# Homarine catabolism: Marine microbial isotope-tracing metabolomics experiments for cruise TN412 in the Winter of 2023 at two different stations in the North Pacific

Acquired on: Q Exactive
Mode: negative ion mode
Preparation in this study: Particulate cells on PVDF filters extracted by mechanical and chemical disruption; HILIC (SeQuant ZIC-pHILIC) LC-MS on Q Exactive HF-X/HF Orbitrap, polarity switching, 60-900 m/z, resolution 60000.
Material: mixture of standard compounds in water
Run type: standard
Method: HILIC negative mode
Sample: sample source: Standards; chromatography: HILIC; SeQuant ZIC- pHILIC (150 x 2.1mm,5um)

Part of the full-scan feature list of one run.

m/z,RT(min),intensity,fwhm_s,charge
96.976,16.22,3.2e4,17,-
239.871,16.25,5.2e4,13,-
219.175,16.25,4.3e4,7,-
174.940,16.25,3.9e4,22,-
184.938,16.25,3.7e4,13,-
61.027,16.27,5.6e4,8,-
313.396,16.28,4.2e4,14,-
159.893,16.28,4.2e4,11,-
102.055,16.28,3.7e4,54,-
240.871,16.30,1.3e5,13,-
237.871,16.30,7.1e4,13,-
230.955,16.30,6.4e4,18,-
236.870,16.30,4.2e4,14,-
86.024,16.30,3.4e4,15,-
234.872,16.31,6.2e4,12,-
148.112,16.31,4.8e4,22,-
61.009,16.31,4.1e4,8,-
207.953,16.31,3.0e4,5,-
238.870,16.33,7.0e4,16,-
156.000,16.33,6.7e4,6,-
71.013,16.33,5.2e4,63,-
160.892,16.33,3.6e4,5,-
264.412,16.34,3.2e4,8,-
256.922,16.36,6.4e4,24,-
242.873,16.36,5.0e4,14,-
61.005,16.36,5.0e4,11,-
162.893,16.36,4.0e4,20,-
93.000,16.38,2.8e4,10,-
138.019,16.41,1.1e5,24,-
250.963,16.41,3.6e4,11,-
136.939,16.41,3.2e4,22,-
200.953,16.42,3.0e4,6,-
349.880,16.44,3.3e4,9,-
221.439,16.47,4.5e4,7,-
312.397,16.48,6.6e4,6,-
212.876,16.48,4.2e4,22,-
257.948,16.50,4.9e4,29,-
347.882,16.50,4.5e4,17,-
157.011,16.50,3.8e4,31,-
254.425,16.50,3.4e4,12,-
242.933,16.51,4.6e4,15,-
258.944,16.51,4.2e4,40,-
226.954,16.51,3.7e4,43,-
128.071,16.53,8.7e4,7,-
296.898,16.53,4.7e4,6,-
288.958,16.53,3.1e4,14,-
187.958,16.53,3.1e4,12,-
71.013,16.54,5.1e4,6,-
180.958,16.56,4.8e4,14,-
187.145,16.57,6.8e4,18,-
93.017,16.57,3.1e4,7,-
274.945,16.57,2.9e4,18,-
301.925,16.57,2.1e4,7,-
311.398,16.59,7.9e4,16,-
221.943,16.59,5.3e4,10,-
145.123,16.59,3.1e4,15,-
249.146,16.61,7.4e4,13,-
114.935,16.61,4.0e4,16,-
141.001,16.65,7.7e4,7,-
242.933,16.65,4.0e4,5,-
253.924,16.67,6.0e4,30,-
74.024,16.67,3.8e4,14,-
86.024,16.67,3.4e4,9,-
128.071,16.68,8.9e4,15,-
61.027,16.70,6.9e4,23,-
174.974,16.71,5.5e4,30,-
158.963,16.71,3.7e4,18,-
207.948,16.71,3.6e4,11,-
312.897,16.79,5.6e4,42,-
237.124,16.79,4.3e4,8,-
288.958,16.79,4.0e4,11,-
180.958,16.79,3.5e4,9,-
134.960,16.79,3.0e4,7,-
264.412,16.81,3.0e4,8,-
221.445,16.85,6.9e4,17,-
61.036,16.85,6.7e4,42,-
219.175,16.87,3.6e4,19,-
146.024,16.87,3.5e4,28,-
134.894,16.88,2.7e4,6,-
61.115,16.90,1.6e5,7,-
300.924,16.90,3.8e4,23,-
145.122,16.90,3.7e4,6,-
61.027,16.91,7.1e4,15,-
263.912,16.91,5.6e4,95,-
243.434,16.91,3.5e4,7,-
208.949,16.93,5.7e4,16,-
242.933,16.93,4.5e4,11,-
71.013,16.94,4.2e4,12,-
174.940,16.94,3.7e4,33,-
93.017,16.94,3.2e4,9,-
173.977,16.96,3.8e4,68,-
543.953,16.98,4.6e4,25,-
99.925,16.99,8.8e4,56,-
157.011,16.99,4.0e4,18,-
95.979,17.01,4.0e4,26,-
133.032,17.01,2.7e4,8,-
102.055,17.02,2.5e4,5,-
230.967,17.05,3.7e4,31,-
250.922,17.05,3.0e4,13,-
124.092,17.05,2.9e4,9,-
290.956,17.07,3.6e4,13,-
257.948,17.08,3.9e4,27,-
93.008,17.08,3.1e4,7,-
220.938,17.10,5.0e4,53,-
151.039,17.12,4.0e4,59,-
296.908,17.12,3.3e4,20,-
347.882,17.12,3.1e4,5,-
257.423,17.12,2.7e4,6,-
114.935,17.13,3.4e4,11,-
348.882,17.15,5.0e4,9,-
180.958,17.15,3.8e4,24,-
297.907,17.15,3.3e4,10,-
215.009,17.15,3.3e4,8,-
65.013,17.16,1.3e5,7,-
82.040,17.16,7.5e4,7,-
74.024,17.16,5.4e4,20,-
254.923,17.16,4.4e4,39,-
102.055,17.16,4.3e4,27,-
134.960,17.16,3.5e4,17,-
254.425,17.18,5.5e4,10,-
257.921,17.18,2.9e4,6,-
253.925,17.19,4.0e4,20,-
240.935,17.19,2.8e4,6,-
135.970,17.19,2.6e4,9,-
242.933,17.21,4.2e4,20,-
187.958,17.21,3.7e4,6,-
61.003,17.22,1.2e5,10,-
207.953,17.22,2.7e4,15,-
61.005,17.24,5.0e4,17,-
150.959,17.24,3.2e4,6,-
148.112,17.29,5.0e4,48,-
219.175,17.30,3.9e4,29,-
112.985,17.30,3.3e4,6,-
208.949,17.33,5.0e4,63,-
221.445,17.33,4.5e4,21,-
141.000,17.35,1.1e5,29,-
258.944,17.35,6.9e4,16,-
135.982,17.35,4.2e4,51,-
68.013,17.36,7.7e4,11,-
300.924,17.36,5.3e4,78,-
274.945,17.36,3.9e4,29,-
152.983,17.36,3.4e4,34,-
199.170,17.36,2.8e4,11,-
194.905,17.38,1.1e5,88,-
311.897,17.38,7.3e4,18,-
118.926,17.38,6.5e4,55,-
264.412,17.38,4.0e4,14,-
288.909,17.38,3.8e4,9,-
136.978,17.38,2.8e4,8,-
319.887,17.39,3.5e4,6,-
416.862,17.39,3.4e4,6,-
347.882,17.39,2.9e4,8,-
297.398,17.39,2.7e4,7,-
257.423,17.41,4.0e4,16,-
114.933,17.42,1.1e5,75,-
95.979,17.42,4.1e4,17,-
208.449,17.42,3.7e4,12,-
243.434,17.42,3.6e4,7,-
80.916,17.42,3.3e4,25,-
237.124,17.42,2.6e4,11,-
61.027,17.44,7.2e4,16,-
124.093,17.46,2.4e4,8,-
61.027,17.49,7.7e4,8,-
310.898,17.49,7.0e4,30,-
132.056,17.49,4.7e4,7,-
256.922,17.49,4.7e4,26,-
230.967,17.49,4.5e4,20,-
301.925,17.49,3.1e4,5,-
120.971,17.49,3.0e4,5,-
256.236,17.50,3.1e4,14,-
288.958,17.53,3.9e4,13,-
250.963,17.55,4.5e4,13,-
221.937,17.58,4.7e4,31,-
120.971,17.61,3.5e4,5,-
250.922,17.63,4.2e4,30,-
61.027,17.64,7.5e4,9,-
157.011,17.64,3.7e4,47,-
134.960,17.66,3.2e4,10,-
254.425,17.67,5.1e4,21,-
242.933,17.67,4.3e4,25,-
264.412,17.69,4.2e4,6,-
212.876,17.69,3.6e4,31,-
226.954,17.69,2.9e4,28,-
215.009,17.70,4.5e4,19,-
151.039,17.72,4.5e4,19,-
158.963,17.73,4.7e4,13,-
510.829,17.73,3.2e4,7,-
264.911,17.73,3.1e4,25,-
169.098,17.73,2.7e4,18,-
61.027,17.75,7.8e4,11,-
221.943,17.77,5.1e4,19,-
146.024,17.77,4.1e4,19,-
103.039,17.77,3.2e4,7,-
221.439,17.78,4.1e4,24,-
254.924,17.78,4.0e4,22,-
145.122,17.78,3.5e4,48,-
214.080,17.80,1.6e5,25,-
256.922,17.80,5.0e4,10,-
135.982,17.80,4.8e4,13,-
237.124,17.81,3.7e4,24,-
